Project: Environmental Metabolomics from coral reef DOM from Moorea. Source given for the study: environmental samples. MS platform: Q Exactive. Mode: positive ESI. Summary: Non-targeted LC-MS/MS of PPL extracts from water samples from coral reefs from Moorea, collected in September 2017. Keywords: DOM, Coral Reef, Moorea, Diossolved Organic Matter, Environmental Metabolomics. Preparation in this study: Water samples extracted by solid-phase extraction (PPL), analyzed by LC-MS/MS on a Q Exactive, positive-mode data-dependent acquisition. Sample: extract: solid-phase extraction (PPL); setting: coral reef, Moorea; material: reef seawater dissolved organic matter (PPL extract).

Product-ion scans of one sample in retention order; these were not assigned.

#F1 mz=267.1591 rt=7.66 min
119.0855 41
123.0804 31
133.1012 35
161.0965 33
175.1120 31
189.0913 29
189.1276 46
193.1222 35
207.1013 41
207.1383 78
217.1226 41
235.1328 73
249.1488 38
267.1596 100

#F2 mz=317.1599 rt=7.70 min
97.0649 18
123.0443 10
137.0599 7
141.0547 94
159.0655 28
187.0603 77
195.1379 7
197.1174 17
225.1116 9
239.1273 18
243.1229 100
253.1426 7
257.1382 36
285.1325 20

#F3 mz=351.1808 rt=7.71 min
107.0854 36
121.1013 35
171.1170 43
227.1434 37
231.1393 37
245.1539 38
255.1384 37
273.1491 55
287.1646 46
301.1438 36
315.1588 35
319.1546 40
333.1705 75
351.1794 100

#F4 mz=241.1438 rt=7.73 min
95.0493 6
109.0649 45
121.1013 35
123.0806 100
127.0755 18
139.1119 6
141.0911 14
145.1014 10
149.0963 38
151.0757 8
163.1119 19
173.0963 9
183.1018 96
191.1069 16

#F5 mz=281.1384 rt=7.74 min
119.0857 4
133.1013 14
147.0806 3
161.0963 22
163.1119 12
189.0912 100
193.1224 5
203.1068 4
207.1019 3
217.0863 14
221.1176 53
235.0965 7
249.1123 29

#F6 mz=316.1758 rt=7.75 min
87.0442 9
93.0700 6
117.0547 100
121.0649 28
133.1013 5
161.0965 10
163.1119 6
165.0913 15
189.0912 57
217.0863 10
221.1176 46
249.1124 49
281.1388 6
299.1499 5

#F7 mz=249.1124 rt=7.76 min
119.0855 16
133.1013 29
147.0804 14
161.0963 39
175.0760 15
175.1121 20
189.0912 100
189.1270 22
203.1431 14
217.0862 20
221.1174 17
231.1021 19
231.1382 26
249.1102 32

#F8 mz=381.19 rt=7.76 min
95.0856 76
119.0859 72
121.1014 80
187.1122 71
211.1123 76
215.1071 80
243.1383 80
257.1544 73
285.1480 82
303.1588 95
331.1534 94
349.1671 72
363.1805 81
381.1948 100

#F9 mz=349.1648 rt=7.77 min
81.0702 20
165.1277 29
171.1171 24
197.1332 22
225.1279 20
229.1231 20
243.1379 27
271.1333 36
289.1446 24
313.1801 24
317.1393 25
331.1547 33
331.1912 46
349.1639 100

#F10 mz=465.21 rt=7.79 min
83.0494 38
93.0700 100
109.0649 97
109.1017 52
121.0656 39
131.0858 42
133.1015 51
135.0809 55
143.0860 46
145.1012 40
187.1123 48
229.1224 44
257.1551 42
430.1958 42

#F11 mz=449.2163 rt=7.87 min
93.0701 10
95.0856 8
105.0700 7
133.1013 7
135.0806 10
145.1013 8
149.0235 11
207.0656 12
208.0695 12
311.1641 7
417.1476 7
431.2061 11
447.3468 8
449.2159 100

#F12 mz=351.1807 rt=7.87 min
119.0856 38
133.1013 42
157.1016 39
171.1167 43
185.1326 42
213.1276 42
235.1324 51
241.1222 42
273.1489 59
287.1645 46
315.1584 40
319.1545 47
333.1697 58
351.1795 100

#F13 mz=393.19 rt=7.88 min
119.0859 32
121.1015 28
133.1012 28
171.1171 52
255.1391 27
269.1548 35
297.1487 30
301.1433 30
315.1593 54
343.1546 34
357.1703 26
361.1654 32
375.1790 44
393.1898 100

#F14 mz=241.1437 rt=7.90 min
107.0857 8
121.1013 6
123.0806 11
131.0856 11
135.0805 4
149.0963 8
151.0756 4
159.0807 9
163.1120 9
167.1069 24
177.0913 12
191.1069 42
209.1176 100
241.1436 7

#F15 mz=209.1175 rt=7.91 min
84.9599 21
107.0857 19
121.1013 16
123.0807 24
131.0856 27
135.0806 15
149.0964 33
151.0754 11
159.0808 13
163.1121 28
167.1069 39
177.0912 23
191.1069 91
209.1173 100

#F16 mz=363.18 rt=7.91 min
135.0804 17
225.1281 26
243.1396 18
257.1539 20
271.1344 18
285.1497 26
299.1652 23
303.1604 20
313.1446 20
317.1733 20
327.1599 17
331.1555 24
345.1707 33
363.1801 100

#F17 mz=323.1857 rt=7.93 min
133.1013 42
145.1013 69
157.1014 50
159.1171 59
185.1328 69
199.1481 45
227.1431 100
231.1020 65
245.1539 80
255.1381 55
273.1489 71
287.1644 61
305.1746 63
323.1841 68

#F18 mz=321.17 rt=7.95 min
149.0236 17
157.1016 12
159.1170 13
173.0963 15
187.1117 17
215.1072 25
229.1230 14
243.1389 16
257.1537 12
261.1487 16
275.1630 12
289.1415 15
303.1574 27
321.1667 100

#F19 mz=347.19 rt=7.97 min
95.0857 16
107.0858 16
145.1010 15
157.1016 15
171.1173 17
213.1286 17
227.1065 15
241.1233 14
269.1549 15
283.1677 15
287.1649 19
301.1813 16
329.1762 32
347.1860 100

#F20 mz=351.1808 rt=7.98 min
119.0858 40
161.0968 40
171.1167 40
213.1271 45
227.1433 52
245.1534 41
255.1386 45
259.1329 41
273.1492 67
287.1650 41
301.1441 49
319.1543 47
333.1702 54
351.1843 100

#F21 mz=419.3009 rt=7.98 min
81.0703 100
93.0700 80
95.0858 96
105.0699 79
107.0858 81
119.0856 78
121.1014 82
131.0857 81
133.1013 81
145.1014 89
157.0862 69
157.1013 77
173.1331 75
401.1952 88

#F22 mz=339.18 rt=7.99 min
107.0857 37
133.1016 46
149.0236 100
187.1114 42
201.1278 43
219.1019 44
229.1232 42
243.1396 44
247.1331 41
261.1484 60
303.1590 37
307.1533 37
321.1695 72
339.1805 44

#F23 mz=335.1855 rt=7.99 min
119.0856 37
133.1014 32
145.1013 35
159.1171 34
173.1332 36
215.1071 33
243.1382 38
257.1544 50
261.1488 36
275.1648 30
299.2010 41
317.1747 45
317.2117 70
335.1850 100

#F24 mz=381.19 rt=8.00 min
89.0599 100
93.0699 56
95.0855 54
109.1012 51
117.0550 57
119.0856 59
137.0966 53
145.1015 50
153.0912 79
195.1228 73
196.1265 65
215.1092 52
303.1594 68
349.1662 52

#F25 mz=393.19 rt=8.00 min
107.0856 25
119.0857 23
135.0804 22
145.1013 19
171.1172 19
209.1324 19
213.1281 21
255.1384 19
269.1543 23
283.1328 19
315.1597 31
361.1652 29
375.1804 22
393.1897 100

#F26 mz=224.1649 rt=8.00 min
152.1072 3
163.0996 3
164.1070 16
178.1223 3
206.1543 60
224.1649 100

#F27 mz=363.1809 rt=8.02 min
159.1169 23
183.1168 22
225.1287 19
239.1430 21
243.1376 20
257.1538 21
285.1485 29
299.1642 31
303.1595 26
317.1749 21
327.1590 22
331.1202 23
345.1696 38
363.1791 100

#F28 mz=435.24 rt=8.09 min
95.0855 7
105.0698 6
107.0857 6
109.0649 6
119.0858 7
121.0650 6
123.0805 7
133.1015 7
145.1014 6
189.0910 6
325.1445 6
403.1754 8
417.1900 7
435.2459 100

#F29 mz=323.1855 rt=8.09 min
119.0856 14
145.1012 12
157.1012 12
185.0964 12
189.0912 13
227.1436 14
231.1379 12
245.1170 12
245.1540 49
255.1385 29
263.1036 12
273.1487 100
305.1760 15
323.1863 19

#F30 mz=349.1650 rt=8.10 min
107.0857 13
157.1009 14
159.1171 14
171.1170 14
183.1172 17
215.1075 14
229.1215 17
243.1381 17
271.1332 23
313.1796 15
317.1395 29
331.1539 17
331.1911 28
349.1630 100

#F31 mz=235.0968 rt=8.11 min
81.0337 7
95.0493 13
105.0700 5
109.0286 10
119.0857 13
123.0442 12
133.0649 9
147.0806 16
161.0600 21
175.0755 21
203.0706 9
204.0784 12
217.0864 9
235.0967 100

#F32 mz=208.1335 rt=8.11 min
84.9599 100
102.9704 15
120.9810 4
125.9864 24
143.9970 31
208.1334 66

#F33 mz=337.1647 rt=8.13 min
119.0857 30
133.1014 27
157.1013 30
199.1126 28
203.1065 30
213.1278 31
217.1227 33
231.1378 29
259.1332 46
287.1283 35
305.1381 41
319.1543 41
319.2394 30
337.1635 100

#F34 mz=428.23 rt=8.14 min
109.0649 39
241.1233 38
245.1166 54
287.1640 45
295.1540 100
301.1438 59
315.1594 54
319.1548 42
333.1699 60
351.1812 41
361.1637 83
365.1955 43
379.1766 91
393.1918 75

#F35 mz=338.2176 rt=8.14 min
83.0857 25
111.0806 24
117.0547 100
143.1069 43
155.1068 26
161.0811 23
289.1653 5

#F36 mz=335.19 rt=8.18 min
111.0440 95
119.0856 60
133.1014 80
145.1013 74
159.1172 61
171.1170 71
173.0963 60
215.1072 59
229.1223 57
257.1541 67
303.1234 72
303.1595 90
317.1751 100
317.2121 97

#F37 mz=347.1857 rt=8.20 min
107.0857 48
115.0754 22
121.1015 31
127.0752 19
149.0964 25
213.1284 18
227.1076 18
269.1538 24
283.1701 22
297.1483 17
301.1793 26
315.1591 21
329.1751 39
347.1853 100

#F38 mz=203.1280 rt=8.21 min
83.0858 100
93.0701 6
95.0857 4
111.0443 4
111.0806 76
121.0649 5
125.0964 4
129.0912 5
139.0525 4
139.0755 40
143.1069 17
157.0863 37
171.1017 6
189.1124 75

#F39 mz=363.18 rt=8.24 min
107.0857 23
133.1013 20
197.1321 20
225.1288 19
239.1445 20
243.1389 21
257.1527 26
267.1378 20
285.1491 30
303.1593 26
317.1735 24
331.1545 30
345.1699 39
363.1797 100

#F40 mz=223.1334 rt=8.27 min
83.0858 37
97.0286 32
107.0857 100
121.1013 31
125.0963 57
135.1170 28
145.1013 22
149.0237 29
163.1120 91
165.0913 24
181.1225 55
191.1068 35
205.1223 23
223.1327 46

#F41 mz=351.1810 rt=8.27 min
107.0858 31
121.1012 27
123.0804 27
145.1014 31
157.1014 35
171.1173 28
213.1274 31
227.1435 28
241.1224 34
273.1497 45
301.1442 27
319.1535 37
333.1708 47
351.1803 100

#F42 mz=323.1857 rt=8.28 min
157.1009 35
159.1169 37
161.0963 37
175.1122 45
217.1229 36
231.1015 49
231.1380 41
245.1538 44
261.1854 45
273.1493 40
291.1270 33
291.1593 33
305.1748 76
323.1859 100

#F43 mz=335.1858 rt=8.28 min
107.0857 21
119.0858 19
145.1014 20
159.1170 22
171.1168 21
187.1123 26
215.1423 20
243.1389 28
257.1541 28
271.1700 21
299.1640 19
303.1596 62
317.1752 35
335.1849 100

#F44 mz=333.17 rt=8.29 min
81.0702 16
93.0701 17
107.0860 20
119.0855 21
161.0963 18
213.1270 17
227.1433 20
241.1222 19
255.1387 17
273.1486 28
287.1642 17
315.1595 26
315.1959 22
333.1687 100

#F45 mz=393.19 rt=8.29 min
119.0857 24
133.1014 25
159.0809 26
159.1170 28
171.1165 29
209.1336 24
241.1236 26
255.1382 35
269.1544 32
297.1485 32
315.1597 32
343.1532 31
361.1652 25
393.1927 100

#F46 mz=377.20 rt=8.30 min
107.0858 26
119.0860 22
121.1015 20
133.1020 26
171.1176 23
267.1384 20
285.1497 26
299.1649 27
327.1597 22
331.1898 22
341.1758 23
345.1714 30
359.1860 42
377.1964 100

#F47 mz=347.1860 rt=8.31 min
93.0700 8
135.0805 9
145.1016 11
157.1019 10
171.1162 9
241.1600 9
255.1393 10
269.1544 10
283.1696 10
287.1648 10
301.1800 9
315.1602 11
329.1753 23
347.1865 100

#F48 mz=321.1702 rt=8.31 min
83.0857 35
89.0599 81
97.1014 44
151.0966 81
173.0964 32
187.1121 32
201.0912 30
201.1280 31
229.1223 31
243.1380 43
261.1488 29
289.1433 42
303.1589 49
321.1695 100

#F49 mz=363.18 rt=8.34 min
109.1015 18
119.0857 19
121.1015 19
225.1279 17
239.1444 18
257.1531 25
271.1352 20
271.1692 20
285.1492 25
303.1602 28
317.1759 24
331.1540 27
345.1700 29
363.1801 100

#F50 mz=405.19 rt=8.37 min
81.0701 12
95.0492 12
95.0858 12
107.0858 14
109.0650 13
135.0805 14
145.1015 13
157.1018 12
199.0970 11
267.1388 16
327.1590 14
373.1638 20
387.1797 17
405.1900 100

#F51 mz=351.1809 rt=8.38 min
107.0855 38
145.1013 40
161.0966 41
199.1112 40
213.1279 42
231.1388 38
259.1327 38
273.1487 70
287.2008 52
301.1436 42
315.1960 51
319.1546 62
333.1696 39
351.1786 100

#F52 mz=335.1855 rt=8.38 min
107.0859 28
119.0855 37
133.1015 29
159.1172 30
171.1172 30
215.1074 36
229.1225 28
243.1382 28
257.1544 36
285.1487 28
303.1233 27
303.1596 39
317.1754 49
335.1850 100

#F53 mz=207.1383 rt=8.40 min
85.0286 12
105.0701 3
107.0858 4
109.1014 7
119.0857 6
123.1170 10
147.0807 4
147.1171 8
149.0963 7
151.0758 5
165.1275 4
189.0913 4
189.1273 6
207.1384 100

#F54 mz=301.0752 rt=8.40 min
81.0703 78
93.0701 80
95.0858 81
107.0859 78
119.0858 81
121.1014 75
123.0806 92
133.1013 89
145.1015 82
191.1073 79
195.1172 71
241.1234 100
255.1388 85
283.1331 72

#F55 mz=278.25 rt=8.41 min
163.1127 4
218.1173 8
231.9958 6
233.1904 100
246.1122 9
278.2483 59

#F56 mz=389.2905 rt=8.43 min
81.0701 91
93.0701 60
95.0856 100
107.0857 59
109.1014 64
119.0857 57
121.1015 77
133.1014 85
135.1170 63
147.1170 64
173.1327 84
243.2113 96
317.2475 54
353.2701 57

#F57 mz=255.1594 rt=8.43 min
95.0857 5
107.0856 3
109.1013 16
125.0963 5
135.0806 4
137.0963 7
139.0755 12
149.1327 11
151.1484 11
167.1432 7
191.1434 4
193.1590 3
195.1382 100
255.1596 9

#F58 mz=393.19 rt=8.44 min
107.0861 24
119.0861 20
157.1022 22
171.1170 25
173.0971 19
212.2010 35
213.1291 19
227.1445 20
315.1602 28
319.1227 26
343.1565 21
361.1653 27
375.1809 21
393.1900 100

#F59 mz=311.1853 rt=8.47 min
95.0844 4
99.0804 4
121.1012 6
139.1120 8
167.1069 41
173.0964 4
185.1176 3
191.1068 5
209.1174 35
237.1124 25
255.1235 3
265.1801 100
293.1747 95
311.1857 21

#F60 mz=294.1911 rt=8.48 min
83.0857 15
111.0805 6
117.0546 100
143.1068 37
